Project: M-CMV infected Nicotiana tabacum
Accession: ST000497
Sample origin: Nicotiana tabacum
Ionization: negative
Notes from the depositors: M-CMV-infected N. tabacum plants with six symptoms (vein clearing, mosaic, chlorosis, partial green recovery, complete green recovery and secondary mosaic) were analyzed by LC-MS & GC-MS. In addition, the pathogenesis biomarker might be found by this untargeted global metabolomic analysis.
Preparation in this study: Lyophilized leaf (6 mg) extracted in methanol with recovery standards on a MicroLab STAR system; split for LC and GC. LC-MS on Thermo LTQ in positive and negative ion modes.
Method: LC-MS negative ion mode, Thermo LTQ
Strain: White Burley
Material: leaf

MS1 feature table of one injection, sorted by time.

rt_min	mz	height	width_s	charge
5.89	340.5	1.3e3	6	-
5.90	806.7	3.6e3	4	-
5.90	767.0	2.9e3	5	-
5.90	695.1	2.1e3	6	-
5.90	692.0	2.0e3	3	-
5.90	696.5	2.0e3	4	-
5.90	191.2	1.8e3	5	-
5.90	207.3	1.3e3	3	-
5.90	291.4	1.3e3	4	-
5.91	383.5	4.5e3	3	-
5.91	505.5	3.9e3	5	-
5.91	392.3	3.6e3	6	-
5.91	810.6	3.6e3	7	-
5.91	369.5	3.2e3	3	-
5.91	686.6	2.4e3	8	-
5.91	955.5	2.2e3	11	-
5.91	712.6	2.2e3	8	-
5.91	785.9	1.8e3	6	-
5.91	278.5	1.4e3	4	-
5.91	120.1	1.2e3	11	-
5.91	567.6	9.2e2	5	-
5.91	464.8	3.9e3	4	-
5.91	805.7	3.8e3	8	-
5.91	910.4	3.0e3	5	-
5.91	941.6	2.5e3	6	-
5.91	128.1	2.4e3	17	-
5.91	699.7	2.3e3	6	-
5.91	877.8	2.3e3	8	-
5.91	540.5	2.0e3	4	-
5.91	865.1	1.8e3	3	-
5.91	538.6	1.6e3	7	-
5.91	796.4	1.3e3	4	-
5.91	387.2	1.1e3	4	-
5.91	680.4	1.1e3	3	-
5.91	231.1	1.0e3	5	-
5.91	952.8	9.6e2	4	-
5.92	570.2	4.7e3	2	-
5.92	863.3	2.8e3	8	-
5.92	803.7	2.7e3	3	-
5.92	636.8	2.0e3	4	-
